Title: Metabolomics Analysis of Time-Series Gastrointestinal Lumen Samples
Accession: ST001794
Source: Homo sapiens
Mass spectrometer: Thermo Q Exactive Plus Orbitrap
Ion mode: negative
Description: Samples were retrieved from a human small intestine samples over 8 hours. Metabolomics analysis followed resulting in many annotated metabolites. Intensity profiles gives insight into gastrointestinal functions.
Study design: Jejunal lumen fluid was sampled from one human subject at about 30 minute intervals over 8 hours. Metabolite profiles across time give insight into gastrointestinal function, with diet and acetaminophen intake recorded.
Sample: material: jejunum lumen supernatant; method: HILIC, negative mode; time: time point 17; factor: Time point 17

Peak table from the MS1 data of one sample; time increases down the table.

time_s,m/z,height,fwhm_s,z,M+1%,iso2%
407,87.007,9.0e4,6,-,-,-
408,61.987,2.9e5,2,-,-,-
408,448.160,1.2e5,4,1,27,-
408,94.923,1.1e5,13,-,-,-
408,102.955,1.4e5,3,-,-,-
408,173.003,1.4e5,26,-,-,-
408,170.832,1.3e5,8,-,-,-
408,315.832,2.1e5,1,-,-,-
408,213.879,1.8e5,3,-,-,-
408,317.829,1.6e5,1,-,-,-
408,171.830,9.1e4,3,-,-,-
408,168.835,8.7e4,8,-,-,-
409,134.893,2.3e5,1,-,-,-
409,169.832,2.0e5,2,-,-,-
409,167.835,1.8e5,2,-,-,-
409,261.891,1.6e5,3,-,-,-
409,221.841,1.3e5,3,-,-,-
409,96.920,1.2e5,1,-,-,-
409,263.889,9.7e4,3,-,-,-
409,297.868,8.2e4,3,-,-,-
409,221.902,4.9e5,2,-,-,-
409,177.912,2.1e5,2,-,-,-
409,72.941,1.7e5,1,-,-,-
409,485.165,1.6e5,2,1,23,-
409,223.899,1.4e5,2,-,-,-
409,299.865,7.7e4,3,-,-,-
409,205.838,4.6e5,2,-,-,-
409,191.055,4.5e5,27,-,-,-
409,207.835,4.0e5,2,-,-,-
409,265.132,1.8e5,4,1,13,30
409,172.841,1.8e5,2,-,-,-
409,493.145,1.8e5,2,1,25,-
409,353.087,1.8e5,3,1,16,-
409,150.885,1.6e5,2,-,-,-
409,174.838,1.6e5,2,-,-,-
409,152.882,1.6e5,2,-,-,-
409,213.888,1.5e5,1,-,-,-
409,116.002,1.4e5,2,-,-,-
409,125.872,1.4e5,2,-,-,-
409,179.839,1.3e5,2,-,-,-
409,181.836,1.2e5,2,-,-,-
409,209.833,1.1e5,2,-,-,-
409,545.251,1.1e5,2,-,-,-
409,402.121,1.1e5,2,-,-,-
409,327.134,1.0e5,5,-,-,-
409,127.869,8.9e4,2,-,-,-
409,211.873,8.3e4,3,-,-,-
409,117.999,8.0e4,2,-,-,-
409,352.103,7.3e4,3,1,25,-
410,164.838,6.5e5,2,-,-,-
410,70.944,3.9e5,5,-,-,-
410,448.305,3.7e5,2,1,28,3
410,166.834,3.0e5,2,-,-,-
410,159.844,2.5e5,2,-,-,-
410,219.844,2.4e5,3,-,-,-
410,158.845,2.3e5,5,-,-,-
410,511.290,2.3e5,2,1,30,-
410,136.890,2.3e5,2,-,-,-
410,509.274,2.2e5,2,1,30,-
410,256.821,2.0e5,3,1,26,106
410,96.921,2.0e5,2,-,-,-
410,253.826,1.7e5,3,-,-,-
410,168.831,1.2e5,2,-,-,-
410,538.323,1.2e5,7,1,35,-
410,261.812,1.2e5,3,-,-,-
410,443.286,1.2e5,2,1,29,-
410,500.277,8.4e4,2,1,30,-
410,137.872,8.4e4,2,-,-,-
410,509.238,7.8e4,2,1,29,-
410,210.930,6.8e5,2,-,-,-
410,132.866,6.7e5,33,-,-,-
410,153.867,5.0e5,3,-,-,-
410,100.932,4.0e5,12,-,-,-
410,72.942,3.6e5,5,-,-,-
410,155.864,3.5e5,3,-,-,-
410,286.911,2.2e5,1,-,-,-
410,96.968,1.6e5,3,-,-,-
410,209.933,1.4e5,2,-,-,-
410,187.036,1.3e5,2,-,-,-
410,288.908,1.2e5,1,-,-,-
410,212.926,1.1e5,1,-,-,-
410,457.244,1.1e5,4,1,27,-
410,268.900,9.7e4,2,-,-,-
410,96.958,8.5e4,4,-,-,-
411,194.904,1.3e5,3,-,-,-
411,312.907,1.1e5,3,-,-,-
411,276.977,7.6e4,3,1,22,41
411,236.928,1.6e5,3,-,-,-
411,330.918,1.4e5,5,-,-,-
411,82.970,1.1e5,1,-,-,-
412,136.890,2.8e5,7,-,-,-
412,172.956,2.0e5,5,-,-,-
412,191.815,1.2e5,5,-,-,-
412,135.893,1.0e5,9,-,-,-
412,198.953,1.5e5,3,-,-,-
412,132.922,1.2e5,3,-,-,-
412,252.941,8.8e4,4,-,-,-
412,480.295,8.6e4,3,1,27,-
412,293.150,4.0e5,3,1,15,-
412,329.126,9.3e4,4,1,19,32
413,80.973,4.4e5,1,-,-,-
413,82.970,2.0e5,3,-,-,-
413,82.953,1.1e5,2,-,-,-
414,115.919,1.8e5,9,-,-,-
414,82.953,1.6e5,8,-,-,-
414,65.013,1.0e5,10,-,-,-
414,210.930,5.5e5,2,-,-,-
414,209.933,1.1e5,2,1,10,49
414,212.926,9.0e4,2,-,-,-
414,277.122,8.8e4,2,1,8,-
414,268.900,7.5e4,2,-,-,-
415,153.867,5.5e5,3,-,-,-
415,155.864,3.8e5,4,-,-,-
415,286.911,1.7e5,2,-,-,-
415,288.907,1.0e5,2,-,-,-
415,265.131,1.0e5,3,1,18,42
415,154.867,7.5e4,4,-,-,-
415,464.300,6.4e5,3,1,29,5
415,162.841,5.3e5,3,1,16,-
415,70.944,3.4e5,3,-,-,-
415,72.942,3.0e5,3,-,-,-
415,166.834,3.0e5,3,-,-,-
415,96.920,2.1e5,6,-,-,-
415,358.176,2.0e5,6,1,21,-
415,168.831,1.4e5,3,-,-,-
415,522.237,1.1e5,2,1,27,-
415,315.832,1.1e5,3,-,-,-
415,503.191,1.0e5,2,1,27,-
415,183.015,8.6e4,3,-,-,-
415,567.315,7.8e4,2,1,28,-
415,448.305,3.3e5,3,1,36,6
415,161.841,3.1e5,4,-,-,-
415,256.821,2.7e5,5,1,22,92
415,219.844,2.7e5,5,-,-,-
415,253.826,2.5e5,5,-,-,-
415,72.942,2.5e5,1,-,-,-
415,495.222,2.3e5,2,1,23,-
415,159.844,2.1e5,4,-,-,-
415,221.841,2.1e5,5,-,-,-
415,261.812,2.0e5,5,-,-,-
415,169.832,1.4e5,4,-,-,-
415,167.835,1.2e5,4,-,-,-
415,352.103,1.2e5,7,1,29,-
415,391.197,1.1e5,2,-,-,-
415,317.829,1.0e5,2,-,-,-
415,260.815,9.2e4,5,-,-,-
415,394.152,9.1e4,3,1,17,33
415,484.282,8.9e4,2,1,24,30
415,171.830,8.1e4,4,-,-,-
415,500.277,7.4e4,3,1,35,28
416,207.835,6.1e5,3,-,-,-
416,205.838,5.9e5,3,-,-,-
416,448.160,3.6e5,2,1,24,-
416,209.833,1.9e5,3,-,-,-
416,150.885,1.4e5,4,-,-,-
416,525.269,1.3e5,2,1,27,-
416,330.202,1.0e5,2,1,7,-
416,161.848,8.0e4,2,-,-,-
416,211.873,8.0e4,3,-,-,-
416,367.102,7.7e4,6,-,-,-
416,191.055,5.5e5,8,-,-,-
416,221.902,4.8e5,7,-,-,-
416,193.814,3.1e5,4,-,-,-
416,174.838,2.4e5,3,-,-,-
416,172.841,2.4e5,3,-,-,-
416,353.087,2.1e5,7,1,17,-
416,177.912,2.0e5,7,-,-,-
416,223.899,1.9e5,6,-,-,-
416,179.839,1.9e5,2,-,-,-
416,181.836,1.8e5,2,-,-,-
416,116.002,1.8e5,3,-,-,-
416,213.888,1.7e5,3,-,-,-
416,125.871,1.6e5,3,-,-,-
416,152.882,1.5e5,4,-,-,-
416,117.999,1.5e5,3,-,-,-
416,127.869,1.3e5,3,-,-,-
416,504.222,9.8e4,2,1,23,30
416,157.861,7.8e4,4,-,-,-
416,176.835,7.5e4,3,-,-,-
417,201.801,6.4e5,5,-,-,-
417,215.885,1.2e5,2,-,-,-
417,123.900,8.7e4,8,-,-,-
418,318.999,8.6e4,2,-,-,-
418,261.891,2.0e5,5,-,-,-
418,263.888,1.4e5,5,-,-,-
418,297.868,1.2e5,5,-,-,-
418,299.865,1.2e5,5,-,-,-
418,315.832,9.5e4,2,-,-,-
418,239.058,8.1e4,2,-,-,-
419,182.031,5.7e5,6,1,5,-
419,383.229,2.8e5,2,1,16,-
419,261.040,1.7e5,2,1,15,37
419,116.024,9.8e4,15,-,-,-
419,439.159,8.6e4,2,1,19,-
419,139.024,7.4e4,2,-,-,-
419,211.132,5.8e5,2,1,10,-
419,100.932,4.3e5,8,-,-,-
419,116.927,4.3e5,2,-,-,-
419,210.125,1.5e5,2,-,-,-
419,286.114,1.1e5,2,2,17,-
